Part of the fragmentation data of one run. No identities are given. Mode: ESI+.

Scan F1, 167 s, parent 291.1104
<masses>131.083 140.049 140.148 143.933 151.147 158.114 160.130 177.088 179.104 192.097 211.067 234.110 241.081 248.133 249.115 249.149 259.128 271.140 273.218 289.137 289.174 291.110</masses>
<heights>30 29 30 30 27 27 100 29 28 30 28 32 29 30 36 28 34 32 54 67 49 32</heights>

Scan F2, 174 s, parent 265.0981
<masses>116.007 116.069 119.086 133.064 135.049 135.084 149.059 157.102 162.059 168.033 173.096 173.134 175.103 185.094 187.113 208.899 217.058 223.062 231.140 233.114 249.146 263.126</masses>
<heights>22 26 22 23 27 35 39 35 24 29 31 23 27 33 26 27 23 32 30 100 28 78</heights>

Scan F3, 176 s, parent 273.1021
<masses>96.055 105.071 112.032 122.072 140.113 142.120 155.084 164.975 167.085 173.128 175.874 182.013 195.103 197.113 203.147 205.089 215.105 229.126 257.123 258.130 264.078 271.127</masses>
<heights>32 30 34 30 31 30 30 31 32 36 31 32 37 30 42 43 30 36 100 44 42 73</heights>

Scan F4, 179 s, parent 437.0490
<masses>95.046 121.097 123.083 133.100 147.080 149.097 153.093 160.125 175.147 191.066 203.142 217.154 255.074 263.124 275.086 283.070 297.083 389.198 434.285 435.118 435.234 435.285</masses>
<heights>6 10 8 10 10 8 7 7 18 7 8 10 12 7 9 9 12 7 11 100 67 8</heights>

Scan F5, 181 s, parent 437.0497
<masses>107.084 119.085 121.102 133.099 137.098 149.096 161.093 171.116 173.130 175.111 175.147 203.144 217.156 257.071 285.067 297.089 298.093 299.078 308.134 434.278 435.119 435.234</masses>
<heights>6 8 21 8 8 11 7 8 7 6 16 6 11 6 7 5 6 8 6 5 100 28</heights>

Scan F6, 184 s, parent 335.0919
<masses>131.085 133.061 133.096 141.085 186.101 189.163 193.086 213.122 219.060 241.193 251.162 273.142 275.167 303.119 304.223 315.197 317.133 319.070 319.225 333.164 333.204 335.094</masses>
<heights>39 34 41 41 53 38 34 35 100 39 38 41 32 56 40 38 37 33 38 70 45 60</heights>

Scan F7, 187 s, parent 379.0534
<masses>107.084 121.101 125.093 145.100 147.116 149.092 159.115 177.160 180.149 187.147 205.162 219.174 263.096 267.074 269.070 285.086 297.090 299.097 360.217 376.211 377.113 377.228</masses>
<heights>14 37 19 16 33 17 23 15 16 30 19 26 14 17 23 14 16 16 17 18 100 31</heights>

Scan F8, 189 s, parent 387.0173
<masses>119.086 123.041 149.054 161.058 161.097 175.074 176.969 177.089 181.084 193.082 194.087 254.996 256.996 308.968 326.985 339.040 353.075 355.052 356.052 357.048 369.068 371.183</masses>
<heights>12 10 28 15 11 10 13 11 15 100 17 46 41 13 11 12 12 21 14 42 10 12</heights>

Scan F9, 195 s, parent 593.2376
<masses>147.075 193.079 245.111 247.128 277.143 277.176 315.152 319.146 327.144 329.168 343.188 345.162 361.197 371.182 435.226 461.249 462.253 477.239 478.241 575.310 591.243 591.313</masses>
<heights>21 23 49 19 19 22 17 18 18 21 23 32 24 21 20 54 21 29 22 19 20 100</heights>

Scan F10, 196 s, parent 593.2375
<masses>161.056 162.065 163.081 165.089 207.098 245.114 246.118 259.129 273.143 277.138 291.146 329.169 345.162 347.176 361.200 427.247 443.244 461.247 477.248 559.319 561.292 591.313</masses>
<heights>45 26 19 27 20 50 23 30 33 29 18 51 32 19 44 21 18 100 58 31 41 82</heights>

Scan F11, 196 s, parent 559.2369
<masses>147.082 163.081 203.099 243.094 245.115 259.132 261.143 278.180 294.068 302.193 321.153 329.197 343.188 345.237 364.276 379.171 381.099 391.679 427.241 443.235 541.304 557.310</masses>
<heights>36 37 52 37 37 61 74 40 47 38 37 47 47 36 44 43 48 43 100 50 42 47</heights>

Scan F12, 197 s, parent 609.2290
<masses>117.072 161.056 163.071 193.091 215.145 220.047 245.115 261.111 289.132 319.149 345.164 359.172 371.076 377.195 435.193 438.174 477.242 478.239 554.795 575.316 607.304 607.369</masses>
<heights>18 47 19 19 20 21 64 43 18 25 45 26 27 42 18 19 100 20 18 28 33 36</heights>

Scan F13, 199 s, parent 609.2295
<masses>161.055 219.098 235.089 245.113 262.114 273.136 293.130 327.153 337.071 345.170 377.192 443.228 444.234 477.243 478.248 575.322 577.286 606.375 606.411 607.295 607.333 607.379</masses>
<heights>44 25 23 65 20 29 35 22 23 47 36 27 29 100 33 27 34 28 24 41 35 36</heights>

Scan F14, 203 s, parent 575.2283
<masses>245.113 246.112 259.129 261.146 275.118 277.134 327.153 329.169 335.186 343.185 357.198 358.204 359.186 361.198 377.187 411.215 443.241 444.231 445.257 459.227 543.333 573.303</masses>
<heights>57 44 84 36 43 39 52 41 45 47 43 55 41 46 91 47 64 46 91 39 43 100</heights>

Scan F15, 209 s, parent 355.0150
<masses>107.084 121.063 123.083 143.086 157.102 157.127 186.064 209.130 213.000 215.148 230.115 274.148 275.161 287.011 289.179 298.078 311.169 315.078 349.211 353.073 353.180 353.235</masses>
<heights>7 7 6 7 7 7 7 7 7 16 8 16 10 7 7 7 8 7 7 100 12 7</heights>

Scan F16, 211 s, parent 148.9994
<masses>55.043 105.002 105.069 105.954 105.983 106.001 106.070 106.997 107.084 119.933 120.031 120.075 121.029 123.118 123.961 128.959 131.090 132.002 133.959 134.096 135.102 147.109</masses>
<heights>36 26 37 30 34 29 43 31 35 34 28 35 79 38 30 29 47 54 34 33 100 28</heights>

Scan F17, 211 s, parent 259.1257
<masses>97.989 101.948 107.084 121.102 149.024 158.076 159.069 159.114 160.911 162.142 170.055 179.130 180.096 181.122 189.122 219.179 221.078 222.186 245.108 257.105 257.148 259.124</masses>
<heights>37 36 43 40 41 54 44 46 38 58 40 39 50 50 39 38 39 34 44 38 100 70</heights>

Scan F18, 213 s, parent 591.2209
<masses>137.089 191.104 245.114 246.115 259.129 259.168 261.180 275.127 328.198 335.180 343.191 345.160 361.196 377.192 397.093 427.241 459.236 461.246 476.734 588.216 588.378 589.298</masses>
<heights>34 43 47 40 63 61 43 44 36 43 51 39 45 56 43 35 100 34 36 34 39 53</heights>

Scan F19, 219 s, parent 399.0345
<masses>118.075 121.103 163.155 176.115 201.133 217.164 257.151 258.968 279.087 287.179 304.880 324.220 326.675 333.122 337.077 338.081 339.072 340.089 342.094 381.251 397.098 397.193</masses>
<heights>13 14 13 12 13 16 39 14 13 13 14 12 15 13 35 15 17 19 14 13 100 18</heights>

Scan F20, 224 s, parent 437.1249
<masses>135.102 156.883 160.089 193.050 198.980 202.989 220.150 229.132 235.147 261.172 320.198 326.088 327.096 333.072 364.691 399.252 400.125 401.239 421.197 427.255 435.014 435.229</masses>
<heights>65 67 67 76 67 72 77 79 75 71 75 73 84 67 68 87 65 71 76 65 80 100</heights>

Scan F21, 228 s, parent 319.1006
<masses>123.118 160.125 163.167 187.115 193.082 193.154 199.148 203.104 215.142 222.073 226.977 238.131 257.162 257.193 259.003 283.214 287.124 288.127 301.137 317.133 317.170 317.211</masses>
<heights>8 11 10 9 8 9 14 15 13 9 9 8 9 8 9 9 100 19 31 11 10 27</heights>

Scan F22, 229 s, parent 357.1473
<masses>93.073 134.963 148.121 161.090 195.103 225.120 243.132 248.108 258.154 267.135 277.183 279.186 288.171 288.918 319.186 323.049 325.057 333.249 341.199 342.241 355.084 355.184</masses>
<heights>26 24 28 23 24 25 64 26 36 27 26 24 29 25 30 48 26 28 29 24 26 100</heights>

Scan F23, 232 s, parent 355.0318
<masses>132.089 134.061 135.118 161.057 162.972 173.071 179.149 203.916 226.022 231.142 243.135 258.158 259.118 275.929 277.067 323.061 325.059 326.059 336.257 353.053 353.195 353.241</masses>
<heights>31 28 30 39 28 34 32 30 29 28 35 28 28 28 30 95 100 47 43 60 32 43</heights>

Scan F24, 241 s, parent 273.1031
<masses>48.926 96.000 151.115 152.154 156.950 162.140 162.906 167.108 169.066 171.100 174.146 177.128 177.995 197.143 214.982 215.177 225.174 229.074 244.116 257.184 258.853 271.255</masses>
<heights>87 69 75 78 66 76 65 72 68 65 69 68 66 71 87 75 65 82 65 100 75 75</heights>

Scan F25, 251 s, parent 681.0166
<masses>157.100 243.140 244.143 246.090 271.127 351.055 351.393 352.059 353.054 354.056 355.064 369.065 370.073 371.063 372.064 373.076 380.314 451.007 573.594 661.876 679.120 679.419</masses>
<heights>2 3 3 3 5 100 3 21 89 20 4 37 8 25 7 3 3 3 3 3 4 3</heights>

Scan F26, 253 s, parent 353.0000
<masses>120.090 129.074 131.083 147.111 152.070 159.084 169.099 177.162 187.108 211.113 217.117 228.810 237.179 241.199 269.044 271.127 273.143 277.269 335.220 350.202 351.055 351.193</masses>
<heights>5 5 6 5 6 5 5 6 5 5 5 5 7 6 6 8 6 8 5 5 100 7</heights>

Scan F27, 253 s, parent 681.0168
<masses>351.056 352.058 353.054 354.057 355.063 369.065 370.070 371.064 372.066 679.119</masses>
<heights>93 18 100 19 3 28 5 22 4 4</heights>

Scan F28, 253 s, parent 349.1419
<masses>108.090 121.097 139.088 141.092 147.080 161.141 162.099 174.900 175.078 176.118 187.151 215.142 227.154 241.190 258.120 273.145 318.097 329.073 330.075 331.072 332.074 347.132</masses>
<heights>5 9 5 7 10 6 5 5 6 5 5 6 7 5 5 6 5 21 28 100 29 5</heights>

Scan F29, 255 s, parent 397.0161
<masses>121.101 131.090 133.060 139.112 143.085 145.099 155.084 162.069 181.080 189.085 227.080 261.089 273.887 318.097 353.053 354.059 355.057 371.065 372.060 379.063 389.071 395.077</masses>
<heights>18 5 9 5 12 6 5 5 7 7 7 6 5 5 100 36 9 24 9 8 5 17</heights>

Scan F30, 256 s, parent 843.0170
<masses>515.077 522.083 522.582 523.086 523.590 530.593 531.089 531.595 532.087 532.591 533.589 676.115 676.620 677.117 677.618 678.110 678.613 679.113 679.613 680.111 686.628 688.115</masses>
<heights>19 63 25 37 38 29 75 24 42 51 25 27 20 41 39 100 33 47 21 23 34 32</heights>

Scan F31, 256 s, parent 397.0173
<masses>105.069 121.102 143.084 155.086 163.114 171.095 186.139 231.140 232.145 241.116 317.083 353.053 354.056 355.059 369.009 371.063 372.067 375.065 377.057 385.044 388.072 395.085</masses>
<heights>9 4 4 4 6 5 6 8 4 5 4 100 36 10 5 21 14 7 4 4 4 6</heights>

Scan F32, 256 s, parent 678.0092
<masses>351.056 352.060 353.054 354.059 369.066 370.069 371.064</masses>
<heights>100 15 51 7 22 3 13</heights>

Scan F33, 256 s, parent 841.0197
<masses>231.139 522.086 523.081 523.587 524.085 530.089 530.592 531.092 531.589 532.090 532.589 533.090 676.109 677.111 677.610 678.109 678.614 679.111 680.114 680.607 686.113 687.114</masses>
<heights>32 54 58 34 34 31 29 100 24 65 53 40 23 58 89 72 46 53 27 24 26 41</heights>

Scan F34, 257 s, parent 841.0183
<masses>513.074 522.085 522.588 523.081 523.583 531.088 531.589 532.089 533.088 676.111 676.606 677.111 677.613 678.114 678.614 679.112 679.610 680.113 686.115 687.117 688.121 688.615</masses>
<heights>18 22 18 31 17 39 27 58 31 21 22 43 59 82 68 100 40 48 23 35 30 17</heights>

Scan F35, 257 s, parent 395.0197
<masses>133.098 137.055 171.078 231.136 351.055 352.059 353.053 354.056 355.060 369.063 370.069 371.064 372.067 373.070 393.206</masses>
<heights>2 2 2 3 53 13 100 18 4 9 4 21 6 3 4</heights>

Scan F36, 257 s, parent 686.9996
<masses>186.132 189.089 231.136 272.132 303.062 351.054 352.057 353.053 354.057 355.060 355.658 359.221 371.062 372.067 373.070 530.060 533.578 683.115 684.121 685.110</masses>
<heights>2 3 4 2 2 3 6 100 44 9 3 3 20 5 5 2 3 9 6 3</heights>

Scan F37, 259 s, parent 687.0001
<masses>109.100 111.048 184.074 195.214 221.090 235.098 249.149 279.144 289.213 351.060 353.053 354.057 355.059 359.216 361.227 371.063 372.069 437.199 618.818 623.293 684.124 684.242</masses>
<heights>7 9 7 7 8 7 7 7 7 10 100 40 11 9 7 43 12 7 6 9 19 9</heights>

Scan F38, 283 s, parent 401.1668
<masses>135.080 151.078 179.068 219.097 220.103 227.143 229.119 237.108 243.870 250.134 251.116 258.187 269.150 314.184 331.185 343.207 346.171 355.187 383.219 399.093 399.212 399.294</masses>
<heights>26 26 32 42 28 26 48 27 27 25 26 28 39 100 38 27 36 70 40 80 41 28</heights>

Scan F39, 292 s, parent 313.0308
<masses>107.050 115.057 119.094 122.072 145.099 147.080 157.098 173.096 175.111 185.129 187.111 187.147 197.129 215.143 216.145 233.156 243.088 265.052 267.049 269.070 295.068 297.064</masses>
<heights>37 27 42 27 27 46 31 35 56 34 37 28 32 100 65 63 31 30 47 33 52 68</heights>

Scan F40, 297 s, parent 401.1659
<masses>175.108 197.129 199.154 216.063 235.141 250.943 259.128 274.150 275.152 277.136 283.212 311.163 314.185 315.154 331.194 355.184 357.173 358.030 358.207 383.220 385.795 399.094</masses>
<heights>25 26 31 32 27 26 29 26 28 35 27 24 37 38 41 100 37 24 27 25 26 24</heights>

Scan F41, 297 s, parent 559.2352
<masses>187.146 243.132 245.119 275.163 306.133 333.210 337.060 345.207 357.154 357.233 371.214 380.311 395.216 395.260 411.245 427.252 439.400 445.255 515.134 527.305 539.335 557.414</masses>
<heights>47 33 24 33 24 23 23 24 23 25 22 59 24 24 27 50 31 32 41 25 23 100</heights>

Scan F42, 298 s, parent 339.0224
<masses>131.082 138.062 145.099 147.118 157.098 159.119 199.149 217.158 249.184 257.151 258.152 260.164 277.180 297.085 299.082 303.228 324.202 336.733 337.076 337.122 337.199 337.241</masses>
<heights>5 5 5 6 5 5 5 11 5 93 16 5 12 4 8 5 4 4 100 5 8 5</heights>

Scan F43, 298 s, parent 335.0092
<masses>119.080 131.080 144.088 145.100 160.977 170.127 173.129 174.130 190.166 199.146 217.161 222.973 229.037 235.165 255.068 257.150 281.071 287.161 295.678 299.083 300.083 333.202</masses>
<heights>21 30 35 32 27 26 69 32 29 49 38 22 22 28 29 100 32 30 24 57 31 35</heights>

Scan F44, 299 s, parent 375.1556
<masses>119.085 135.115 139.109 147.081 157.949 161.100 161.132 173.133 217.158 257.148 275.166 291.118 294.113 297.083 299.077 315.131 335.027 335.060 336.064 337.076 338.083 345.078</masses>
<heights>6 5 5 4 4 5 4 7 9 12 7 6 4 4 7 4 4 24 10 100 5 5</heights>

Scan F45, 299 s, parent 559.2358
<masses>130.126 139.111 157.097 162.970 181.085 188.133 243.131 275.127 275.163 285.150 313.177 345.204 371.225 380.315 381.319 387.227 409.267 410.068 509.284 527.292 557.300 557.415</masses>
<heights>17 18 18 28 17 19 17 17 22 28 76 32 17 46 55 25 22 17 22 34 32 100</heights>

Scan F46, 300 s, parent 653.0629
<masses>217.163 257.149 258.154 335.061 337.077 337.135 338.080 339.075 339.128 340.078 341.081 341.204 355.083 357.086 358.083</masses>
<heights>2 21 5 3 100 2 19 85 3 20 3 2 8 8 3</heights>

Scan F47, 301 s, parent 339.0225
<masses>111.120 141.135 144.942 149.090 175.108 194.132 199.145 201.164 217.159 218.162 255.141 257.150 258.154 275.162 279.071 280.073 295.942 297.082 323.110 323.195 336.085 337.076</masses>
<heights>3 2 2 3 2 2 3 2 3 2 2 100 17 3 4 3 2 4 3 3 3 74</heights>

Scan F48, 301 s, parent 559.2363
<masses>175.072 187.148 250.965 327.198 343.184 345.070 357.208 359.172 361.215 373.041 375.971 380.311 381.319 395.215 410.056 427.247 445.250 492.110 525.316 547.559 557.310 557.412</masses>
<heights>14 15 11 10 15 17 11 14 11 24 11 18 14 11 10 25 18 11 23 10 30 100</heights>

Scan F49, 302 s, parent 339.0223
<masses>131.081 135.116 145.105 149.094 157.099 175.148 199.150 200.149 217.156 218.162 227.041 257.150 258.155 259.163 271.097 279.078 281.067 297.081 299.083 323.197 337.077 337.192</masses>
<heights>9 3 3 5 4 3 4 4 7 5 4 100 12 4 3 5 4 10 5 3 60 4</heights>

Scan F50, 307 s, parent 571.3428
<masses>94.008 95.082 116.069 135.005 225.042 269.923 304.144 308.288 331.276 349.193 360.168 372.180 380.312 381.313 403.051 412.885 430.841 439.162 480.038 510.284 547.163 568.422</masses>
<heights>13 11 18 12 14 15 15 13 12 14 15 19 100 20 12 14 14 13 12 13 15 13</heights>

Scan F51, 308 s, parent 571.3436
<masses>116.069 142.051 211.962 242.285 265.250 301.185 305.210 313.276 321.164 334.213 380.316 381.319 382.329 385.221 391.703 404.702 418.235 439.388 539.307 543.159 551.692 569.302</masses>
<heights>48 16 16 17 17 18 21 16 16 17 100 44 17 17 18 17 17 21 17 16 17 42</heights>

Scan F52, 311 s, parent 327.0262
<masses>97.969 105.071 152.060 153.071 154.109 155.081 157.062 170.066 175.016 179.077 198.963 205.041 211.114 215.027 228.097 234.044 251.049 260.925 263.076 268.272 285.298 307.185</masses>
<heights>47 47 79 100 41 40 43 42 44 57 48 55 42 48 44 42 43 42 50 48 42 40</heights>

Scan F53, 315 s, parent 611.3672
<masses>111.077 116.072 153.066 157.057 203.184 239.164 265.248 275.182 294.127 313.173 342.094 345.218 363.195 380.314 381.317 382.322 401.658 418.996 492.224 496.139 531.187 567.340</masses>
<heights>27 26 26 24 31 25 25 25 28 28 30 24 28 100 37 24 35 25 31 28 27 32</heights>

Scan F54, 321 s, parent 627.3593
<masses>116.073 126.056 165.123 165.166 233.116 286.132 334.315 367.024 379.145 380.312 381.319 382.235 402.292 409.713 421.182 439.386 440.385 466.176 479.214 575.373 583.465 625.437</masses>
<heights>13 11 12 14 12 13 13 11 13 100 26 12 18 11 11 22 23 13 11 11 17 59</heights>

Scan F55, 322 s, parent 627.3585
<masses>116.068 175.141 239.081 264.269 266.258 267.256 268.037 334.311 365.155 380.314 381.318 382.328 395.018 439.388 440.401 486.779 552.711 583.493 611.455 617.369 624.458 625.441</masses>
<heights>11 7 8 10 15 8 9 12 8 49 13 13 9 13 13 8 10 8 10 9 9 100</heights>

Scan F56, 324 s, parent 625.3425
<masses>99.008 116.070 117.064 147.116 225.072 265.254 280.193 283.289 291.108 309.221 374.171 380.315 381.316 383.337 409.061 439.391 440.386 508.290 509.325 557.747 582.282 623.453</masses>
<heights>18 31 17 17 17 16 15 17 18 16 16 100 31 19 16 44 24 19 17 17 17 34</heights>

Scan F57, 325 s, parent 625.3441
<masses>141.057 155.081 157.085 184.077 194.187 201.158 337.319 341.038 380.317 381.322 439.400 440.392 441.393 518.256 525.260 526.209 570.748 570.967 582.444 623.279 623.460 625.342</masses>
<heights>23 20 20 25 20 22 20 21 100 42 31 21 27 23 20 20 20 22 20 20 31 27</heights>

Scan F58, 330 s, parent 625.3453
<masses>141.049 184.964 220.942 254.054 257.114 285.220 307.865 313.176 336.328 380.312 381.318 392.763 408.136 440.380 445.258 456.168 494.195 510.283 517.346 564.765 611.460 623.451</masses>
<heights>32 34 37 31 31 33 39 31 44 75 100 36 34 36 36 35 32 36 37 38 31 41</heights>

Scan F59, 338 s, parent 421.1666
<masses>131.106 137.136 149.021 149.133 181.098 260.141 301.036 301.178 303.912 321.148 341.209 381.103 382.104 382.936 383.101 384.102 385.236 386.236 392.227 399.118 401.211 419.236</masses>
<heights>8 8 13 9 8 8 16 29 10 17 10 100 15 9 89 16 38 14 9 19 9 22</heights>

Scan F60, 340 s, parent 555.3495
<masses>123.083 151.037 165.092 216.151 265.253 282.281 292.930 299.130 301.126 335.174 336.319 380.316 395.960 397.192 421.231 435.234 439.389 472.318 480.269 490.192 510.990 533.212</masses>
<heights>34 39 39 36 62 36 34 36 59 40 78 100 39 36 35 36 53 40 42 35 39 35</heights>

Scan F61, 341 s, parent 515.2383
<masses>123.116 163.074 173.021 211.027 218.030 226.951 258.245 263.089 269.218 272.194 316.188 360.172 364.095 369.670 379.176 381.703 437.146 445.162 472.210 481.294 501.976 513.343</masses>
<heights>71 85 83 72 85 86 85 71 80 100 74 80 75 85 94 78 80 77 74 78 86 82</heights>

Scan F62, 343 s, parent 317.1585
<masses>109.096 121.063 133.104 145.103 148.119 149.136 165.128 185.127 195.101 202.125 211.056 215.145 219.133 222.032 255.137 259.157 271.206 277.239 297.066 315.082 315.187 315.225</masses>
<heights>17 18 19 19 19 24 18 30 18 18 17 30 20 17 17 17 17 19 31 66 50 100</heights>

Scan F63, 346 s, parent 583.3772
<masses>127.071 197.102 212.957 247.927 263.151 273.147 285.137 299.158 313.167 336.321 356.109 380.313 381.316 399.325 428.697 430.759 432.197 439.388 474.145 515.314 581.298 581.361</masses>
<heights>17 18 18 18 18 20 18 20 17 38 22 100 39 18 17 18 17 33 21 19 17 28</heights>

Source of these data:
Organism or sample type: Cyanobacteria
MS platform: maXis
Preparation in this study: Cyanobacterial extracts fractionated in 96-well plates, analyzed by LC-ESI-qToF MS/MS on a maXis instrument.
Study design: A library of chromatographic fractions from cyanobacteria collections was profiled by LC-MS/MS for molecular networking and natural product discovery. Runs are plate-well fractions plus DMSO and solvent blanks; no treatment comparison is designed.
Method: LC-ESI-qToF MS/MS, maXis
Dataset: Cyanobacteria
